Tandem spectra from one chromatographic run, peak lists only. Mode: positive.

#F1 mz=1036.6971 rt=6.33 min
1. 86.064 (13)
2. 199.161 (14)
3. 227.159 (31)
4. 229.101 (17)
5. 231.152 (14)
6. 340.250 (13)
7. 342.192 (41)
8. 352.239 (23)
9. 370.250 (19)
10. 455.282 (68)
11. 456.286 (21)
12. 459.275 (11)
13. 465.328 (17)
14. 469.326 (12)
15. 483.339 (25)
16. 568.371 (17)
17. 572.360 (11)
18. 578.418 (10)
19. 582.411 (16)
20. 596.425 (26)
21. 667.440 (10)
22. 685.451 (100)
23. 686.453 (35)
24. 709.516 (11)
25. 923.614 (13)
26. 1008.706 (11)
27. 1018.683 (15)
28. 1036.695 (87)

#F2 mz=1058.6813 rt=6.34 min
1. 509.451 (1)
2. 523.466 (1)
3. 1058.680 (100)

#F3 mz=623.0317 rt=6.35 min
1. 125.965 (4)
2. 269.923 (5)
3. 287.935 (5)
4. 289.931 (8)
5. 290.914 (6)
6. 291.926 (5)
7. 309.941 (4)
8. 311.936 (4)
9. 331.944 (13)
10. 333.940 (4)
11. 349.957 (4)
12. 351.951 (12)
13. 353.946 (5)
14. 373.955 (5)
15. 391.967 (4)
16. 393.963 (25)
17. 395.960 (4)
18. 413.971 (17)
19. 415.967 (16)
20. 455.982 (20)
21. 457.978 (7)
22. 475.990 (25)
23. 477.985 (38)
24. 478.985 (4)
25. 540.004 (100)
26. 541.007 (10)
27. 558.016 (35)
28. 623.032 (78)

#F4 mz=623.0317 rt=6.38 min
1. 125.964 (5)
2. 245.922 (4)
3. 269.923 (4)
4. 287.935 (4)
5. 289.931 (7)
6. 290.916 (5)
7. 291.926 (4)
8. 329.947 (4)
9. 331.944 (13)
10. 333.939 (5)
11. 349.956 (4)
12. 351.951 (9)
13. 352.933 (4)
14. 353.947 (6)
15. 373.957 (5)
16. 391.969 (4)
17. 393.964 (25)
18. 395.959 (4)
19. 413.970 (15)
20. 415.966 (15)
21. 455.983 (21)
22. 457.980 (6)
23. 475.990 (26)
24. 477.985 (39)
25. 540.004 (100)
26. 541.007 (9)
27. 558.015 (35)
28. 623.032 (79)

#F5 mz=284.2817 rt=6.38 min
1. 81.036 (2)
2. 83.053 (4)
3. 86.028 (2)
4. 88.043 (13)
5. 93.039 (4)
6. 102.060 (5)
7. 109.070 (2)
8. 116.078 (3)
9. 144.112 (5)
10. 186.162 (3)
11. 284.282 (100)

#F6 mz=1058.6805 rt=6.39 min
1. 1058.678 (100)

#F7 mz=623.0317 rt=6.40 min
1. 125.964 (4)
2. 269.924 (6)
3. 274.920 (4)
4. 287.935 (5)
5. 289.930 (7)
6. 290.917 (5)
7. 291.927 (4)
8. 311.937 (4)
9. 329.946 (4)
10. 331.943 (13)
11. 333.940 (4)
12. 351.951 (11)
13. 352.937 (3)
14. 353.947 (5)
15. 373.958 (4)
16. 393.963 (22)
17. 395.959 (4)
18. 413.970 (16)
19. 415.966 (14)
20. 455.982 (22)
21. 457.977 (6)
22. 475.989 (25)
23. 477.984 (37)
24. 478.982 (4)
25. 540.004 (100)
26. 541.007 (8)
27. 558.016 (32)
28. 623.031 (77)

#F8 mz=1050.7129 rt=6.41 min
1. 199.162 (17)
2. 227.159 (18)
3. 229.101 (11)
4. 245.170 (12)
5. 342.192 (33)
6. 352.240 (16)
7. 360.205 (12)
8. 370.252 (21)
9. 455.282 (57)
10. 456.284 (13)
11. 465.329 (22)
12. 473.292 (13)
13. 483.340 (31)
14. 568.370 (19)
15. 578.409 (16)
16. 586.384 (15)
17. 596.426 (40)
18. 597.430 (11)
19. 681.461 (11)
20. 699.469 (100)
21. 700.470 (42)
22. 709.513 (14)
23. 824.539 (15)
24. 937.630 (22)
25. 938.632 (13)
26. 1022.719 (10)
27. 1032.708 (13)
28. 1050.712 (96)

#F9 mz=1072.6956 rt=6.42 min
1. 523.468 (1)
2. 721.447 (1)
3. 1072.695 (100)

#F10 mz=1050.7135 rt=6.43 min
1. 86.064 (16)
2. 199.162 (14)
3. 227.159 (29)
4. 229.101 (11)
5. 245.171 (13)
6. 342.192 (36)
7. 352.239 (22)
8. 370.251 (23)
9. 455.281 (62)
10. 456.285 (13)
11. 465.328 (22)
12. 473.292 (11)
13. 483.339 (32)
14. 568.369 (21)
15. 578.415 (14)
16. 586.379 (14)
17. 596.425 (37)
18. 597.429 (12)
19. 681.456 (11)
20. 699.466 (100)
21. 700.470 (37)
22. 709.512 (16)
23. 824.544 (10)
24. 937.629 (17)
25. 938.634 (11)
26. 1022.717 (9)
27. 1032.701 (13)
28. 1050.712 (82)

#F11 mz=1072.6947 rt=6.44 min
1. 721.448 (1)
2. 1072.696 (100)

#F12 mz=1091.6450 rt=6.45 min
1. 289.075 (16)
2. 294.165 (10)
3. 295.169 (7)
4. 299.042 (7)
5. 374.165 (11)
6. 402.161 (48)
7. 403.178 (7)
8. 498.268 (8)
9. 501.230 (23)
10. 502.241 (12)
11. 602.281 (7)
12. 603.297 (8)
13. 622.027 (10)
14. 653.298 (7)
15. 671.352 (6)
16. 784.401 (6)
17. 1072.693 (8)
18. 1076.683 (8)
19. 1088.667 (9)
20. 1089.638 (10)
21. 1089.680 (9)
22. 1091.639 (100)

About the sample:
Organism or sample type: Staphylococcus sp.
Instrument: impact HD
Sample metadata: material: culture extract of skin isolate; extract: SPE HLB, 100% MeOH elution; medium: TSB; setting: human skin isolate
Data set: Human Skin Microbiome Isolates
Keywords: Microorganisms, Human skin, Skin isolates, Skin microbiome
